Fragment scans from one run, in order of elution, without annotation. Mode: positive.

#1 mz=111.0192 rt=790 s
peak 97.0086 / 1.00
peak 109.0183 / 0.34
peak 106.0135 / 0.34
peak 88.0037 / 0.34
peak 98.0067 / 0.28
peak 107.0112 / 0.21
peak 111.0166 / 0.11
peak 100.0144 / 0.11
peak 99.0025 / 0.10
peak 101.0095 / 0.08
peak 89.0006 / 0.06
peak 96.9434 / 0.05
peak 94.0727 / 0.04
peak 105.9769 / 0.03
peak 106.1075 / 0.02

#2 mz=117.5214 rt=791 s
peak 113.0314 / 1.00
peak 76.9309 / 0.51
peak 94.9374 / 0.46

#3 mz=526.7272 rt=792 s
peak 190.9004 / 1.00
peak 191.8999 / 0.29
peak 208.9064 / 0.24
peak 188.9037 / 0.15
peak 115.9501 / 0.11
peak 523.5275 / 0.10
peak 201.1594 / 0.10
peak 139.0489 / 0.09
peak 377.8270 / 0.09
peak 523.5836 / 0.09
peak 207.1422 / 0.09
peak 524.6111 / 0.08
peak 344.8123 / 0.08
peak 359.1111 / 0.07
peak 363.3889 / 0.07
peak 362.8489 / 0.07
peak 384.7645 / 0.07
peak 190.8388 / 0.07
peak 410.7747 / 0.07
peak 267.1176 / 0.06
peak 437.7872 / 0.06
peak 184.8898 / 0.06

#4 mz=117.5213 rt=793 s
peak 104.9374 / 1.00
peak 94.9416 / 0.49
peak 115.9609 / 0.43
peak 76.9331 / 0.31
peak 75.9153 / 0.22

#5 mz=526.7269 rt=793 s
peak 190.9008 / 1.00
peak 208.9092 / 0.25
peak 523.5997 / 0.19
peak 190.9923 / 0.10
peak 192.8979 / 0.09
peak 358.8276 / 0.09
peak 282.8579 / 0.08
peak 320.7666 / 0.08
peak 82.9281 / 0.07
peak 209.9155 / 0.06
peak 508.4135 / 0.06
peak 330.0225 / 0.06
peak 511.0085 / 0.06
peak 459.8163 / 0.06
peak 479.8156 / 0.05
peak 524.6058 / 0.05
peak 160.0402 / 0.05
peak 191.8990 / 0.05
peak 524.9072 / 0.05
peak 256.9084 / 0.05
peak 357.1367 / 0.05
peak 443.0010 / 0.05

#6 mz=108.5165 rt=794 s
peak 98.9409 / 1.00
peak 83.0575 / 0.96

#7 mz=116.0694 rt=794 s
peak 116.0700 / 1.00
peak 74.9358 / 0.22
peak 92.9448 / 0.18
peak 76.9283 / 0.03

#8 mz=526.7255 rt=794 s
peak 190.9025 / 1.00
peak 208.9096 / 0.24
peak 191.8979 / 0.17
peak 188.9064 / 0.15
peak 523.5928 / 0.12
peak 308.8409 / 0.11
peak 140.0734 / 0.10
peak 116.0586 / 0.10
peak 458.7625 / 0.10
peak 435.1228 / 0.09
peak 115.9623 / 0.09
peak 468.1574 / 0.09
peak 179.9849 / 0.08
peak 189.9438 / 0.07
peak 206.9149 / 0.07
peak 284.8133 / 0.07
peak 309.0272 / 0.07
peak 147.0445 / 0.07
peak 446.7051 / 0.07
peak 195.1998 / 0.06
peak 241.8847 / 0.06
peak 242.9879 / 0.06

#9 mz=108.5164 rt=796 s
peak 98.0141 / 1.00
peak 93.0446 / 0.59

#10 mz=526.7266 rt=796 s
peak 190.9030 / 1.00
peak 192.9024 / 0.27
peak 208.9113 / 0.26
peak 191.8986 / 0.18
peak 80.9463 / 0.14
peak 479.7906 / 0.14
peak 356.9716 / 0.10
peak 290.8211 / 0.10
peak 358.8265 / 0.09
peak 405.2184 / 0.09
peak 464.6968 / 0.09
peak 482.0260 / 0.09
peak 291.9762 / 0.09
peak 387.0827 / 0.09
peak 427.7244 / 0.09
peak 525.0184 / 0.09
peak 524.2136 / 0.09
peak 461.0219 / 0.08
peak 216.0965 / 0.08
peak 358.9772 / 0.08
peak 492.9669 / 0.08
peak 523.4728 / 0.08

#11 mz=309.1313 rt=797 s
peak 309.1302 / 1.00
peak 80.9458 / 0.14
peak 288.1076 / 0.13
peak 240.9731 / 0.11
peak 83.0832 / 0.10
peak 140.9545 / 0.10
peak 184.8884 / 0.10
peak 82.9396 / 0.09
peak 120.9626 / 0.09
peak 182.9004 / 0.09
peak 243.9326 / 0.08
peak 249.0173 / 0.08
peak 215.9252 / 0.08
peak 167.1617 / 0.07
peak 174.9367 / 0.06
peak 176.0432 / 0.06

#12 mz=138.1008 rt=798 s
peak 138.0998 / 1.00
peak 116.9714 / 0.32
peak 95.0572 / 0.12
peak 117.9746 / 0.08

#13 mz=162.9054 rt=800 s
peak 162.9050 / 1.00
peak 123.0886 / 0.53
peak 136.0855 / 0.49
peak 144.0560 / 0.44
peak 108.0495 / 0.39
peak 123.0544 / 0.36
peak 124.0480 / 0.33
peak 147.9824 / 0.31
peak 117.9779 / 0.28
peak 145.9538 / 0.28
peak 123.0131 / 0.26
peak 135.1003 / 0.19
peak 135.9682 / 0.19

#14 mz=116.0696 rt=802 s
peak 116.0685 / 1.00
peak 74.9376 / 0.13
peak 102.9409 / 0.12
peak 102.9571 / 0.10
peak 104.9412 / 0.10
peak 110.9583 / 0.10
peak 92.9452 / 0.08

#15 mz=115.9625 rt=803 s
peak 115.9624 / 1.00
peak 98.0927 / 0.17
peak 92.9460 / 0.06

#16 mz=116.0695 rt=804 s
peak 116.0689 / 1.00
peak 92.9464 / 0.08
peak 75.0632 / 0.08
peak 102.9465 / 0.04

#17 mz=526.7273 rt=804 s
peak 190.9002 / 1.00
peak 208.9114 / 0.26
peak 191.9012 / 0.18
peak 259.1677 / 0.12
peak 271.0476 / 0.11
peak 90.9712 / 0.10
peak 266.0189 / 0.09
peak 523.6240 / 0.09
peak 188.9090 / 0.08
peak 423.1252 / 0.08
peak 445.1000 / 0.08
peak 328.7906 / 0.07
peak 484.7273 / 0.07
peak 288.0931 / 0.07
peak 240.0222 / 0.07
peak 258.9707 / 0.07
peak 210.9056 / 0.06
peak 430.9310 / 0.06
peak 226.9428 / 0.06
peak 242.8442 / 0.06
peak 245.8863 / 0.06
peak 255.1271 / 0.06

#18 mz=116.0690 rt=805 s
peak 116.0694 / 1.00
peak 74.9364 / 0.33
peak 99.0438 / 0.07
peak 99.0230 / 0.06
peak 92.9468 / 0.05

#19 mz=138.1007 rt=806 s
peak 138.1028 / 1.00
peak 83.0592 / 0.06
peak 116.9693 / 0.05

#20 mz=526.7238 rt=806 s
peak 190.9009 / 1.00
peak 208.9103 / 0.16
peak 80.9483 / 0.14
peak 358.8114 / 0.10
peak 184.8883 / 0.08
peak 191.8981 / 0.08
peak 190.9494 / 0.07
peak 206.9203 / 0.07
peak 360.8115 / 0.07
peak 188.9106 / 0.06
peak 184.9985 / 0.06
peak 355.1267 / 0.06
peak 158.9604 / 0.05
peak 186.9221 / 0.05
peak 506.7099 / 0.05
peak 192.9039 / 0.05
peak 377.9958 / 0.05
peak 195.0613 / 0.05
peak 524.3354 / 0.05
peak 340.9501 / 0.05
peak 375.0670 / 0.05
peak 478.7513 / 0.05

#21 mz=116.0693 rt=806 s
peak 116.0699 / 1.00
peak 92.9477 / 0.12
peak 74.9361 / 0.08
peak 112.9518 / 0.05
peak 102.9420 / 0.04
peak 102.9545 / 0.04

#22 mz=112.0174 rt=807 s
peak 97.0083 / 1.00
peak 106.0131 / 0.41
peak 98.0076 / 0.36
peak 88.0033 / 0.26
peak 89.0035 / 0.20
peak 100.0159 / 0.15
peak 109.0185 / 0.14
peak 112.0179 / 0.11
peak 101.0114 / 0.07
peak 102.0126 / 0.06
peak 84.0432 / 0.05
peak 106.1068 / 0.05
peak 97.8931 / 0.04
peak 107.0617 / 0.03

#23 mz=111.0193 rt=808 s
peak 97.0081 / 1.00
peak 106.0134 / 0.71
peak 88.0044 / 0.45
peak 111.0183 / 0.16
peak 109.0178 / 0.14
peak 98.0045 / 0.14
peak 100.0122 / 0.12
peak 97.0731 / 0.09
peak 74.9504 / 0.06
peak 89.0016 / 0.06
peak 107.0141 / 0.05
peak 78.9991 / 0.04

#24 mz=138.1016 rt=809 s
peak 138.1003 / 1.00
peak 96.0798 / 0.07
peak 115.9632 / 0.07
peak 93.0447 / 0.06
peak 110.0553 / 0.05
peak 110.0710 / 0.04
peak 80.9484 / 0.04
peak 118.9604 / 0.03

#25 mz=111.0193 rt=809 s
peak 97.0090 / 1.00
peak 88.0039 / 0.54
peak 106.0137 / 0.52
peak 111.0204 / 0.23
peak 109.0175 / 0.20
peak 98.0060 / 0.17
peak 89.0000 / 0.10
peak 78.9993 / 0.05
peak 96.0681 / 0.05
peak 105.8552 / 0.05
peak 102.9540 / 0.05
peak 105.9910 / 0.05

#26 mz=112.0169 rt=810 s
peak 97.0086 / 1.00
peak 88.0025 / 0.53
peak 106.0142 / 0.28
peak 107.0120 / 0.21
peak 98.0066 / 0.18
peak 109.0171 / 0.18
peak 78.9977 / 0.09
peak 110.0164 / 0.08
peak 79.9963 / 0.04
peak 89.9972 / 0.04
peak 99.9922 / 0.04
peak 108.0100 / 0.04
peak 110.0701 / 0.04
peak 89.0005 / 0.03

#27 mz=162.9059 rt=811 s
peak 162.9052 / 1.00
peak 117.9780 / 0.48
peak 119.9713 / 0.21
peak 143.9548 / 0.21
peak 116.9672 / 0.19
peak 96.0447 / 0.16
peak 117.9603 / 0.16
peak 148.0862 / 0.16
peak 137.9773 / 0.15
peak 146.0956 / 0.14
peak 82.0255 / 0.13
peak 123.0633 / 0.12
peak 78.9483 / 0.12
peak 134.9835 / 0.12
peak 147.0897 / 0.11
peak 123.0908 / 0.11
peak 139.9839 / 0.10
peak 127.9760 / 0.09
peak 122.0729 / 0.07
peak 133.9624 / 0.06

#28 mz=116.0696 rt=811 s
peak 116.0688 / 1.00
peak 92.9474 / 0.35
peak 99.0466 / 0.13
peak 77.9408 / 0.09
peak 112.9551 / 0.07
peak 74.9372 / 0.04
peak 102.9422 / 0.04

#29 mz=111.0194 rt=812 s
peak 97.0084 / 1.00
peak 88.0034 / 0.76
peak 106.0132 / 0.64
peak 98.0073 / 0.21
peak 111.0166 / 0.20
peak 93.9504 / 0.10
peak 100.0107 / 0.09
peak 107.0116 / 0.08
peak 109.0150 / 0.07
peak 98.8561 / 0.05
peak 89.0019 / 0.05
peak 87.9568 / 0.04

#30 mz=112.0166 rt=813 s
peak 97.0085 / 1.00
peak 106.0138 / 0.68
peak 98.0065 / 0.39
peak 88.0043 / 0.33
peak 89.0001 / 0.20
peak 112.0160 / 0.18
peak 107.0119 / 0.17
peak 109.0151 / 0.13
peak 100.0103 / 0.10
peak 78.9977 / 0.07
peak 99.0035 / 0.06
peak 110.0132 / 0.06
peak 102.9619 / 0.06
peak 109.9371 / 0.05
peak 108.0097 / 0.05
peak 93.0436 / 0.04

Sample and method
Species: Citrus sinensis
Acquired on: maXis 4G
Preparation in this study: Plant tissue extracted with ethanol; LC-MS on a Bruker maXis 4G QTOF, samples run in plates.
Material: Roots
Strain: Valencia
Genotype: rootstock: Swingle
Hlb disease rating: 3
Title: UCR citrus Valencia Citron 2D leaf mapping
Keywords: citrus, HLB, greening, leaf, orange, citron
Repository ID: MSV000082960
